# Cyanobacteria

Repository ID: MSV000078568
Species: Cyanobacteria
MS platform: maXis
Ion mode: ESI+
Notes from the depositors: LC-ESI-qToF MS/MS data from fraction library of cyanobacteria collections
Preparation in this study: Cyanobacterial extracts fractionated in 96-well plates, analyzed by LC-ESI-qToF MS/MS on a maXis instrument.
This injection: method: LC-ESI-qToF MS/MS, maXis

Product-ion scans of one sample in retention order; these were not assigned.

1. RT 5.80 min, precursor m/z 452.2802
mass/charge	Relative
105.066	0.09
132.092	0.09
149.026	0.09
179.083	0.11
183.063	0.08
191.137	0.09
202.098	0.08
231.014	0.08
236.152	0.09
259.210	0.08
279.192	0.10
295.161	0.12
307.141	0.08
417.169	0.11
445.240	0.10
449.290	0.15
450.292	0.12
452.274	1.00

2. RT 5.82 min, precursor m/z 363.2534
mass/charge	Relative
129.072	0.06
157.101	0.06
159.033	0.05
171.116	0.05
185.126	0.05
187.102	0.08
197.090	0.05
205.129	0.05
263.161	0.06
265.042	0.06
293.206	0.10
316.224	0.08
317.231	0.07
325.220	0.06
352.172	0.06
361.145	0.05
361.234	1.00
363.250	0.17

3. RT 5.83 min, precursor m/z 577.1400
mass/charge	Relative
149.022	1.00
175.037	0.12
193.048	0.44
194.051	0.14
216.171	0.12
235.089	0.11
264.106	0.10
291.194	0.10
293.221	0.11
310.149	0.10
328.016	0.11
385.084	0.35
386.092	0.15
427.269	0.11
531.238	0.10
574.459	0.10
575.278	0.16
575.360	0.14

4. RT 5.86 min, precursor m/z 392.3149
mass/charge	Relative
129.076	0.10
137.055	0.11
138.065	0.10
145.100	0.14
161.158	0.10
183.113	0.16
190.040	0.11
195.092	0.11
199.147	0.11
308.056	0.12
317.207	1.00
326.052	0.21
334.184	0.11
349.149	0.20
355.160	0.10
357.149	0.10
364.283	0.31
392.310	0.68

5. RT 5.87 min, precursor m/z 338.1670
mass/charge	Relative
109.100	0.03
119.082	0.05
123.116	0.04
177.161	0.04
179.180	0.08
205.158	0.06
248.194	0.05
266.210	0.27
275.197	0.04
284.175	0.07
302.186	0.39
303.184	0.04
304.181	0.03
320.152	0.24
322.148	0.15
322.331	0.04
336.215	0.03
338.163	1.00

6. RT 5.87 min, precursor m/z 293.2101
mass/charge	Relative
105.067	0.19
145.098	0.10
147.117	0.08
149.023	0.12
151.112	0.08
160.134	0.10
161.128	0.10
163.109	0.18
163.145	0.18
175.154	0.08
179.140	0.10
185.128	0.09
214.119	0.10
259.200	0.13
277.214	0.98
278.215	0.26
291.191	0.29
293.206	1.00

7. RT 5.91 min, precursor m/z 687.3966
mass/charge	Relative
144.081	0.06
192.115	0.06
259.135	0.06
259.177	0.07
281.123	0.06
293.209	0.06
295.129	0.06
349.238	0.06
353.188	0.07
355.189	1.00
356.191	0.22
357.185	0.07
371.210	0.11
423.267	0.07
517.204	0.06
673.368	0.10
684.426	0.08
687.398	0.08

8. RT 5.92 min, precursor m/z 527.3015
mass/charge	Relative
205.066	0.04
218.125	0.04
233.076	0.04
235.092	0.53
236.097	0.11
236.746	0.04
237.065	0.04
237.097	0.04
254.165	0.04
271.133	0.04
301.183	0.05
341.104	0.04
343.125	0.04
343.173	0.04
481.387	0.05
510.256	0.05
525.295	0.10
527.295	1.00

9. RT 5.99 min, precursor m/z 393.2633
mass/charge	Relative
126.100	0.08
149.024	0.09
167.092	0.07
225.102	0.11
249.247	0.12
249.276	0.07
267.155	0.37
271.087	0.08
319.220	0.10
341.294	0.08
375.188	0.24
377.179	0.10
378.193	0.08
379.276	0.11
390.257	0.09
391.196	0.10
391.261	0.12
393.260	1.00

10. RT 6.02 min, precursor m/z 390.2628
mass/charge	Relative
135.131	0.13
149.023	0.20
155.088	0.11
159.080	0.10
168.091	0.11
185.004	0.10
201.084	0.11
222.111	0.10
237.169	0.11
245.850	0.10
264.090	0.10
310.177	0.11
353.168	0.10
357.221	0.10
357.292	0.10
358.275	0.10
372.234	0.10
390.259	1.00

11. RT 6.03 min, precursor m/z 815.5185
mass/charge	Relative
105.068	0.77
299.206	0.67
306.779	0.63
319.102	0.60
377.243	0.62
380.140	0.83
397.298	0.68
399.480	0.65
403.192	0.60
425.239	0.67
438.296	0.82
444.257	0.78
453.290	1.00
621.411	0.64
769.393	0.62
799.563	0.64
811.314	0.63
812.367	0.81

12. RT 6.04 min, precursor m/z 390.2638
mass/charge	Relative
157.106	0.04
165.147	0.06
166.080	0.09
176.068	0.04
177.056	0.05
223.106	0.04
226.130	0.05
235.206	0.05
241.154	0.04
246.219	0.05
287.200	0.04
301.157	0.04
337.283	0.05
347.258	0.04
348.138	0.05
350.150	0.06
368.801	0.06
390.259	1.00

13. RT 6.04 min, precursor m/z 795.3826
mass/charge	Relative
149.061	0.02
150.067	0.02
163.112	0.02
175.086	0.02
191.082	0.02
305.184	0.02
339.187	0.02
361.238	0.02
390.267	0.03
391.264	0.03
425.293	0.04
429.216	0.02
432.270	0.03
497.213	0.02
511.188	0.02
711.376	0.02
727.458	0.03
795.374	1.00

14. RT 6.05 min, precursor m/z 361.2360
mass/charge	Relative
131.083	0.07
137.057	0.12
154.085	0.12
160.883	0.06
171.072	0.06
186.047	0.06
193.156	0.06
198.153	0.07
225.216	0.07
287.162	0.06
293.204	0.06
301.144	0.06
309.109	0.07
317.202	0.06
343.128	0.06
359.212	0.07
359.255	0.09
361.232	1.00

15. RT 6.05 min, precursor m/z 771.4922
mass/charge	Relative
111.043	0.08
180.099	0.10
226.956	0.14
278.178	0.10
317.211	0.12
329.160	0.09
351.205	0.08
358.278	0.08
390.139	0.08
390.259	0.12
391.260	0.09
402.310	0.08
441.304	0.09
459.057	0.09
481.129	0.09
530.125	0.10
769.396	0.12
771.484	1.00

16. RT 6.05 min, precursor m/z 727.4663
mass/charge	Relative
139.039	0.61
156.062	0.65
157.096	0.94
174.005	0.59
220.938	0.87
255.229	0.59
307.194	0.64
323.257	0.61
326.083	0.63
355.188	1.00
365.263	0.99
390.250	0.84
413.189	0.59
436.266	0.82
465.317	0.66
543.224	0.63
724.343	0.80
725.340	0.96

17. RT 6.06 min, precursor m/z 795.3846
mass/charge	Relative
157.103	0.02
163.105	0.01
166.105	0.02
173.087	0.01
214.821	0.01
339.183	0.02
381.243	0.01
395.168	0.01
425.278	0.02
426.311	0.02
428.364	0.01
438.297	0.02
467.135	0.02
502.228	0.02
521.172	0.02
528.171	0.01
793.407	0.01
795.378	1.00

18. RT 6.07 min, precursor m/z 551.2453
mass/charge	Relative
140.072	0.66
153.088	0.60
153.127	0.63
184.114	0.61
211.202	0.59
253.217	0.58
266.177	0.58
277.143	0.71
279.185	1.00
279.231	0.61
311.106	0.65
340.188	0.66
360.184	0.61
431.314	0.67
504.246	0.65
505.158	0.65
515.206	0.63
534.129	0.59

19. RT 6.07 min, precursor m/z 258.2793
mass/charge	Relative
97.062	0.11
98.100	0.07
161.991	0.07
179.107	0.11
185.131	0.07
189.162	0.08
190.914	0.08
193.096	0.08
208.115	0.09
211.196	0.08
233.134	0.07
240.234	0.07
241.108	0.10
241.167	0.10
243.068	0.09
256.260	0.14
256.300	0.46
258.277	1.00

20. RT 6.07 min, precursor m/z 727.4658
mass/charge	Relative
131.054	0.43
150.132	0.36
193.054	0.37
232.123	0.36
257.076	0.40
285.227	0.47
317.201	0.40
369.146	0.41
390.257	1.00
391.190	0.36
399.150	0.39
449.183	0.44
478.112	0.39
526.265	0.40
692.237	0.38
723.516	0.36
725.397	0.60
725.777	0.38

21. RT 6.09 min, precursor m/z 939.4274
mass/charge	Relative
125.123	0.08
225.144	0.05
234.159	0.06
241.984	0.05
286.078	0.06
290.059	0.06
345.137	0.06
397.260	0.06
398.165	0.06
427.253	0.05
438.295	0.06
439.300	0.08
497.840	0.05
561.255	0.06
619.314	0.06
674.858	0.05
828.433	0.06
939.419	1.00

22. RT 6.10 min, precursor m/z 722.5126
mass/charge	Relative
171.101	0.94
227.104	0.70
247.204	0.90
262.150	0.59
263.165	0.64
270.160	0.60
290.247	1.00
314.105	0.61
358.211	0.60
390.263	0.95
398.157	0.71
417.200	0.63
472.290	0.64
680.329	0.64
705.465	0.92
719.372	0.63
720.249	0.79
720.340	0.78

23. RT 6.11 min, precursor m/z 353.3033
mass/charge	Relative
111.024	0.06
132.860	0.05
160.132	0.06
171.077	0.06
216.066	0.06
249.047	0.05
251.147	0.05
264.110	0.05
277.181	0.06
283.161	0.05
309.194	0.06
313.174	0.05
327.054	0.05
333.199	0.06
335.265	0.05
350.989	0.05
351.286	0.07
353.300	1.00

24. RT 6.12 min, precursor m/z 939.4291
mass/charge	Relative
165.122	0.08
169.122	0.07
192.060	0.09
217.132	0.07
236.988	0.07
239.069	0.08
319.184	0.07
328.211	0.09
377.143	0.09
377.317	0.07
461.201	0.07
491.196	0.08
553.319	0.07
569.258	0.08
595.272	0.07
624.156	0.09
781.322	0.07
939.419	1.00

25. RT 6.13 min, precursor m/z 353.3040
mass/charge	Relative
95.047	0.04
139.994	0.03
155.059	0.03
187.149	0.03
195.139	0.03
199.979	0.03
243.115	0.03
256.015	0.03
272.287	0.03
296.173	0.04
312.241	0.03
319.231	0.03
330.179	0.04
337.090	0.03
343.762	0.03
351.147	0.03
351.284	0.06
353.301	1.00

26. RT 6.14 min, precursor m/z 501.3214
mass/charge	Relative
90.980	0.08
140.083	0.08
142.095	0.07
161.125	0.07
230.086	0.09
235.211	0.15
241.182	0.07
261.072	0.08
271.237	0.09
310.173	0.08
311.219	0.57
312.234	0.09
343.235	0.07
380.210	0.07
415.190	0.07
471.550	0.07
499.315	0.16
501.317	1.00

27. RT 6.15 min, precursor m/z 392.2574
mass/charge	Relative
94.000	0.10
109.105	0.13
112.085	0.13
156.090	0.10
165.086	0.10
196.097	0.10
209.127	0.20
223.061	0.10
263.088	0.12
263.208	0.10
297.226	0.16
299.137	0.12
313.160	0.11
315.683	0.13
344.102	0.12
380.198	0.12
390.282	0.10
392.254	1.00

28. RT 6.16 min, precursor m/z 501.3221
mass/charge	Relative
109.030	0.10
143.081	0.11
149.093	0.12
151.074	0.10
193.153	0.10
237.144	0.12
267.233	0.11
291.136	0.10
302.139	0.10
311.215	1.00
312.217	0.35
361.200	0.11
363.219	0.12
372.683	0.10
424.172	0.11
463.125	0.11
485.333	0.10
499.118	0.10

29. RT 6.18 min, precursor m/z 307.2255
mass/charge	Relative
139.072	0.04
150.132	0.04
151.146	0.03
182.067	0.04
206.118	0.04
207.137	0.04
209.159	0.05
221.195	0.04
264.228	0.12
265.106	0.03
283.186	0.05
287.169	0.04
289.182	0.03
290.151	0.03
290.195	0.04
305.155	0.16
305.237	0.03
307.222	1.00

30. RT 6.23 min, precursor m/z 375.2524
mass/charge	Relative
133.096	0.09
139.079	0.10
156.090	0.08
229.745	0.08
236.130	0.09
257.213	0.08
297.236	0.09
299.285	0.08
301.138	0.12
303.192	0.09
308.234	0.09
323.006	0.09
338.220	0.10
343.170	0.08
357.883	0.09
361.230	0.08
373.319	0.08
375.249	1.00

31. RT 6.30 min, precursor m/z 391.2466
mass/charge	Relative
149.027	0.11
159.121	0.06
176.117	0.06
195.136	0.07
203.141	0.07
211.150	0.08
231.138	0.07
231.211	0.06
263.101	0.07
275.076	0.08
303.223	0.10
321.210	0.06
333.086	0.08
333.191	0.07
356.187	0.06
380.129	0.08
385.213	0.07
391.243	1.00

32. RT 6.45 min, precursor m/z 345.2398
mass/charge	Relative
53.028	0.07
101.908	0.08
121.062	0.07
131.081	0.08
137.096	0.08
138.088	0.09
201.089	0.07
212.088	0.08
235.205	0.08
247.241	0.09
251.234	0.08
254.117	0.08
271.126	0.07
272.071	0.07
319.130	0.09
330.244	0.08
343.222	0.29
345.235	1.00

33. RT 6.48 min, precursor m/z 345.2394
mass/charge	Relative
111.080	0.07
149.059	0.06
157.106	0.07
195.807	0.07
202.135	0.07
255.216	0.07
265.252	0.07
267.232	0.07
269.232	0.07
270.313	0.30
271.327	0.07
286.307	0.08
289.092	0.08
305.248	0.11
307.267	0.07
335.674	0.08
343.220	0.09
345.234	1.00

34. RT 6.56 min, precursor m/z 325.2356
mass/charge	Relative
130.999	0.09
160.069	0.09
163.006	0.09
177.160	0.11
179.110	0.11
183.039	0.10
213.078	0.11
225.219	0.09
243.100	0.09
244.141	0.08
265.208	0.09
267.123	0.10
277.177	0.09
285.183	0.09
292.704	0.09
293.089	0.09
323.254	0.42
325.234	1.00

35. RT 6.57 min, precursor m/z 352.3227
mass/charge	Relative
105.070	0.67
111.110	0.58
140.079	0.76
161.128	0.63
163.008	0.81
169.022	0.59
209.200	0.61
227.136	0.65
238.089	0.67
269.219	0.66
270.308	1.00
271.317	0.65
278.112	0.76
303.137	0.59
333.184	0.59
333.305	0.62
349.287	0.62
350.186	0.65

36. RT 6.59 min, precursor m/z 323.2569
mass/charge	Relative
123.079	0.06
146.066	0.06
161.125	0.07
259.126	0.08
265.249	0.09
279.060	0.07
280.157	0.06
285.270	0.07
302.693	0.06
303.673	0.06
306.706	0.06
308.664	0.07
315.125	0.06
318.178	0.06
320.173	0.07
321.201	0.17
321.240	0.25
323.255	1.00

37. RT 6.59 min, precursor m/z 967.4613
mass/charge	Relative
163.056	0.08
165.096	0.09
195.134	0.07
223.067	0.08
245.040	0.07
287.200	0.08
310.177	0.08
336.148	0.08
339.172	0.07
446.307	0.07
516.901	0.08
589.250	0.07
657.427	0.08
695.335	0.07
762.586	0.07
765.463	0.07
964.856	0.07
967.450	1.00

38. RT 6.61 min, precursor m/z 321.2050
mass/charge	Relative
95.086	0.03
133.089	0.02
147.117	0.02
154.067	0.03
165.088	0.02
191.184	0.02
201.157	0.02
204.132	0.02
223.122	0.04
223.165	0.03
263.143	0.03
267.055	0.03
283.207	0.03
283.257	0.05
303.230	0.03
319.159	0.05
319.221	0.16
321.201	1.00

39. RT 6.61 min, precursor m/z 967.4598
mass/charge	Relative
95.053	0.06
151.073	0.06
175.110	0.05
252.075	0.05
281.254	0.05
356.291	0.05
367.171	0.05
371.037	0.07
447.287	0.05
509.309	0.05
546.198	0.05
573.358	0.05
628.861	0.05
632.279	0.06
658.046	0.05
658.163	0.05
680.412	0.05
967.458	1.00

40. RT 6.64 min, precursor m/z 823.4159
mass/charge	Relative
55.982	0.04
111.045	0.05
151.014	0.04
151.073	0.05
185.082	0.05
187.154	0.05
205.097	0.05
297.113	0.06
352.157	0.04
365.248	0.05
383.220	0.05
426.135	0.04
444.757	0.04
445.811	0.05
482.252	0.05
517.345	0.04
523.231	0.04
823.407	1.00

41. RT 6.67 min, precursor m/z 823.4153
mass/charge	Relative
117.066	0.12
163.112	0.09
196.128	0.10
267.165	0.09
302.098	0.09
305.247	0.10
323.075	0.09
363.288	0.09
375.189	0.10
432.891	0.11
459.236	0.10
479.245	0.11
491.747	0.14
673.281	0.11
676.860	0.10
697.289	0.10
703.389	0.10
823.403	1.00

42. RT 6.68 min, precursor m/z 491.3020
mass/charge	Relative
137.062	0.07
155.094	0.06
177.084	0.10
199.116	0.07
249.154	0.06
279.227	0.07
293.206	0.26
296.153	0.07
299.192	0.08
300.105	0.06
309.252	0.06
321.199	0.06
405.259	0.06
456.068	0.06
465.283	0.06
489.195	0.07
489.296	0.09
491.298	1.00

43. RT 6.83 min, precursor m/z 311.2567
mass/charge	Relative
120.048	0.03
167.066	0.04
197.149	0.03
201.084	0.04
205.120	0.03
209.067	0.04
215.856	0.03
218.110	0.04
220.137	0.05
229.075	0.04
235.098	0.03
248.184	0.04
253.216	0.03
259.136	0.03
293.123	0.03
309.132	0.05
309.199	0.15
311.254	1.00

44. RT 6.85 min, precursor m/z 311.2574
mass/charge	Relative
107.081	0.04
125.138	0.02
131.006	0.02
135.118	0.03
175.118	0.02
179.184	0.02
183.133	0.02
209.024	0.02
210.012	0.03
221.160	0.02
235.199	0.04
288.132	0.03
293.235	0.03
297.257	0.03
299.189	0.03
309.202	0.57
309.258	0.03
311.254	1.00

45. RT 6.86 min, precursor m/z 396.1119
mass/charge	Relative
108.968	0.12
116.052	0.20
172.114	0.16
188.062	0.11
195.121	0.26
218.101	1.00
219.211	0.12
220.097	0.14
281.227	0.15
321.234	0.23
335.213	0.13
336.212	0.16
336.258	0.11
378.323	0.16
379.276	0.18
393.208	0.19
394.273	0.23
396.107	0.58

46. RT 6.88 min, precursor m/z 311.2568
mass/charge	Relative
95.084	0.08
109.099	0.08
111.114	0.06
123.116	0.07
137.133	0.08
147.116	0.08
155.107	0.07
161.132	0.10
175.146	0.10
179.139	0.07
179.176	0.10
207.210	0.18
217.194	0.12
225.218	0.11
235.203	0.39
253.212	0.07
309.202	1.00
311.254	0.86

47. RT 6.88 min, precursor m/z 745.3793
mass/charge	Relative
133.101	0.06
147.097	0.07
237.074	0.06
295.171	0.09
335.215	0.13
348.718	0.07
361.144	0.13
367.244	0.09
383.793	0.06
396.216	0.06
397.073	0.06
398.244	0.06
403.241	0.09
437.295	0.10
553.258	0.45
554.263	0.17
742.426	0.07
745.370	1.00

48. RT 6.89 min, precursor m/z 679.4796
mass/charge	Relative
335.217	1.00
336.221	0.19
337.225	0.08
337.284	0.02
367.244	0.18
368.245	0.04

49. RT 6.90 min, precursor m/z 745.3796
mass/charge	Relative
151.112	0.09
306.943	0.09
311.261	0.09
332.124	0.09
335.215	0.14
355.285	0.24
359.131	0.09
361.142	0.09
364.165	0.09
375.263	0.17
431.146	0.09
442.171	0.10
511.229	0.10
553.257	0.58
554.257	0.28
648.457	0.09
743.461	0.10
745.373	1.00

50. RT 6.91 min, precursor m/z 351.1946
mass/charge	Relative
99.117	0.35
105.070	0.32
111.112	0.32
123.008	0.41
148.084	0.38
151.097	0.94
161.131	0.35
183.114	0.32
225.046	0.33
228.207	0.35
266.151	0.37
276.243	0.35
309.214	0.32
311.216	0.31
318.153	0.32
333.291	0.54
349.180	1.00
351.192	0.34

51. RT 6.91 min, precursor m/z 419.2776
mass/charge	Relative
121.102	0.09
147.085	0.08
151.112	0.08
152.950	0.10
157.100	0.08
203.172	0.08
239.169	0.09
243.143	0.09
264.191	0.07
270.327	0.08
311.188	0.09
341.677	0.09
359.205	0.08
373.130	0.08
381.197	0.09
406.312	0.09
417.176	1.00
419.272	0.26

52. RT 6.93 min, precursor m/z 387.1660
mass/charge	Relative
107.079	0.04
120.087	0.04
123.010	0.04
170.121	0.04
190.030	0.04
191.027	0.04
191.140	0.04
217.191	0.04
235.074	0.04
264.284	0.04
309.182	0.04
311.254	0.04
321.236	0.23
322.242	0.08
339.715	0.05
349.890	0.04
369.131	0.04
387.162	1.00

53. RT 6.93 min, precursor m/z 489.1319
mass/charge	Relative
195.032	0.08
321.241	0.15
343.224	0.34
344.222	0.16
379.200	0.47
382.199	0.09
415.177	0.43
417.177	0.25
451.151	0.35
452.155	0.09
453.152	0.24
454.153	0.09
455.145	0.19
467.110	0.09
487.130	0.59
487.302	0.10
487.356	0.08
489.126	1.00

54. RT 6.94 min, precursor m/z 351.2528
mass/charge	Relative
133.103	0.21
138.060	0.21
141.020	0.22
151.095	1.00
179.104	0.19
180.112	0.20
181.161	0.20
205.115	0.19
274.694	0.20
293.133	0.23
317.242	0.21
330.277	0.21
333.238	0.65
333.297	0.80
334.238	0.21
334.308	0.23
342.207	0.19
349.181	0.95

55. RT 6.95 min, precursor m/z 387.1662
mass/charge	Relative
137.135	0.02
151.117	0.02
159.209	0.02
273.228	0.02
275.195	0.05
307.171	0.03
309.195	0.02
319.191	0.02
321.235	0.06
322.236	0.02
333.239	0.02
338.207	0.02
355.224	0.02
366.074	0.02
366.200	0.03
369.124	0.04
369.992	0.02
387.162	1.00

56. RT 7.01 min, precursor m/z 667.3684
mass/charge	Relative
159.118	0.06
179.067	0.08
181.081	0.10
226.955	0.06
239.181	0.06
297.192	0.07
314.154	0.07
319.224	0.17
320.223	0.11
355.283	0.17
370.271	0.07
427.284	0.08
601.348	0.07
602.350	0.18
618.161	0.07
619.358	0.27
620.356	0.21
667.363	1.00

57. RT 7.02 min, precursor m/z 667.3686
mass/charge	Relative
119.086	0.05
159.118	0.06
265.126	0.05
311.932	0.06
319.223	0.38
320.222	0.06
331.207	0.05
420.165	0.06
458.823	0.05
601.349	0.19
602.350	0.11
619.361	0.39
620.358	0.10
653.128	0.06
656.290	0.06
665.329	0.07
665.449	0.12
667.362	1.00

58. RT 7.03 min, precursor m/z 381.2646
mass/charge	Relative
122.096	1.00
221.055	0.82
251.866	0.83
255.089	0.76
261.248	0.73
274.060	0.65
291.262	0.68
311.264	0.67
322.313	0.68
329.163	0.86
343.168	0.82
345.129	0.70
347.307	0.67
349.685	0.77
361.223	0.61
363.162	0.79
379.240	0.91
379.285	0.61

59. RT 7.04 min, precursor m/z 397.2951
mass/charge	Relative
122.093	0.22
177.135	0.29
195.175	0.22
197.076	0.80
198.088	0.21
206.162	0.26
209.158	0.33
219.099	0.23
236.209	0.21
237.224	0.21
251.121	0.21
253.220	0.22
289.078	0.22
322.038	0.23
352.104	0.25
379.285	0.25
395.306	0.33
397.289	1.00

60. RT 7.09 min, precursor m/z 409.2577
mass/charge	Relative
144.105	0.10
202.135	0.12
253.218	0.11
291.887	0.10
303.234	0.10
305.252	0.10
317.110	0.11
321.240	0.22
356.290	0.13
369.176	0.11
377.274	0.09
377.692	0.10
391.251	0.10
392.265	0.15
397.242	0.10
407.205	0.16
407.274	0.58
409.255	1.00

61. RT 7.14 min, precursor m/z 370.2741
mass/charge	Relative
130.067	0.04
139.079	0.05
240.102	0.04
244.063	0.04
251.168	0.04
253.179	0.05
293.212	0.04
304.164	0.04
311.250	0.10
343.180	0.04
345.237	0.04
350.339	0.04
351.373	0.05
367.273	0.06
367.317	0.04
368.251	0.05
368.286	0.10
370.270	1.00

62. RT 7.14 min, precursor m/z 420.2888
mass/charge	Relative
91.056	0.11
119.998	0.09
121.065	0.16
138.095	0.09
147.112	0.08
168.117	0.13
181.022	0.08
222.215	0.08
226.134	0.08
239.122	0.08
267.211	0.09
277.150	0.08
308.256	0.11
355.286	0.21
380.211	0.09
404.137	0.08
417.329	0.11
420.285	1.00

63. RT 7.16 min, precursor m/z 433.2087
mass/charge	Relative
269.179	0.01
311.256	0.01
321.241	0.01
373.228	0.01
433.206	1.00

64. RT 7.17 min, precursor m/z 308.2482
mass/charge	Relative
130.999	0.19
173.117	0.12
182.113	0.13
195.167	0.13
216.784	0.10
233.155	0.11
244.128	0.14
253.182	0.13
255.137	0.12
271.191	0.12
279.209	0.10
289.184	0.14
289.271	0.46
290.279	0.12
292.085	0.12
305.164	0.11
306.672	0.10
308.246	1.00

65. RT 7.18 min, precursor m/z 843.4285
mass/charge	Relative
321.237	0.02
433.204	1.00
434.207	0.18
435.202	0.10
436.205	0.02

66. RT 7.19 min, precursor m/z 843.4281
mass/charge	Relative
138.997	0.02
226.949	0.03
275.034	0.03
317.090	0.02
321.233	0.06
382.753	0.02
433.205	1.00
433.308	0.02
434.206	0.27
435.203	0.12
435.305	0.08
436.201	0.03
437.209	0.03
437.305	0.02
559.433	0.03
790.854	0.02
821.945	0.03
839.419	0.03

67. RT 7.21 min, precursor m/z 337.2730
mass/charge	Relative
95.092	0.17
105.068	0.17
133.071	0.23
189.125	0.24
201.157	0.17
215.142	0.19
233.151	0.22
240.225	0.21
243.118	0.17
260.160	0.18
280.283	0.17
302.296	0.17
303.232	1.00
319.296	0.45
319.351	0.17
320.302	0.31
335.215	0.27
335.253	0.62

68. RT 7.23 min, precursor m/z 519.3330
mass/charge	Relative
130.062	0.07
130.098	0.09
158.063	0.07
163.074	0.07
169.128	0.09
207.183	0.07
235.095	0.19
236.094	0.09
246.156	0.07
289.125	0.07
325.149	0.08
325.178	0.07
358.131	0.09
359.160	0.08
496.321	0.07
517.340	0.12
517.368	0.16
519.327	1.00

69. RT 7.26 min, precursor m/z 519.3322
mass/charge	Relative
107.085	0.07
164.983	0.06
223.139	0.06
235.092	0.68
236.098	0.10
239.208	0.06
314.662	0.06
353.229	0.08
358.196	0.06
399.302	0.06
419.231	0.06
448.779	0.09
477.322	0.08
487.309	0.06
490.297	0.06
503.312	0.06
517.356	0.15
519.325	1.00

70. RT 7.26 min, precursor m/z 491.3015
mass/charge	Relative
138.060	0.06
139.035	0.06
153.051	0.06
169.040	0.06
175.078	0.05
219.199	0.06
235.104	0.06
235.199	0.06
236.128	0.07
285.135	0.07
293.211	0.06
376.138	0.06
413.218	0.06
416.144	0.06
463.264	0.06
473.346	0.06
489.250	0.07
491.297	1.00

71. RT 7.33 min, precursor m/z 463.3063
mass/charge	Relative
111.071	0.07
119.084	0.07
132.988	0.06
152.102	0.07
195.103	0.06
211.101	0.06
235.204	0.08
243.205	0.06
253.212	0.07
299.154	0.08
301.182	0.07
319.198	0.07
331.906	0.06
448.332	0.07
461.243	0.07
461.319	0.12
461.448	0.06
463.302	1.00

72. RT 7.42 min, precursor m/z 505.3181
mass/charge	Relative
95.051	0.73
191.100	0.80
203.115	0.57
205.080	0.55
210.116	0.57
235.088	0.85
313.072	0.62
315.186	0.83
335.224	1.00
343.010	0.64
352.213	0.76
425.243	0.83
447.273	0.90
447.321	0.57
450.340	0.55
467.260	0.64
503.169	0.60
503.320	0.78

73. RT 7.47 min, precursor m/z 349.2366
mass/charge	Relative
109.099	0.10
121.097	0.06
142.157	0.32
151.096	0.09
153.022	0.06
163.148	0.09
175.147	0.06
193.168	0.07
209.152	0.14
210.185	0.20
211.166	0.07
212.169	0.06
307.299	0.09
310.177	0.06
335.291	0.20
347.134	0.09
347.254	0.12
349.234	1.00

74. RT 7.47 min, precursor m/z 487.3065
mass/charge	Relative
153.088	0.03
156.100	0.02
181.081	0.02
196.103	0.02
217.083	0.05
218.084	0.02
235.093	0.25
236.095	0.07
236.198	0.02
270.059	0.02
301.141	0.02
350.281	0.02
401.243	0.03
429.264	0.02
429.861	0.02
471.404	0.02
485.289	0.04
487.301	1.00
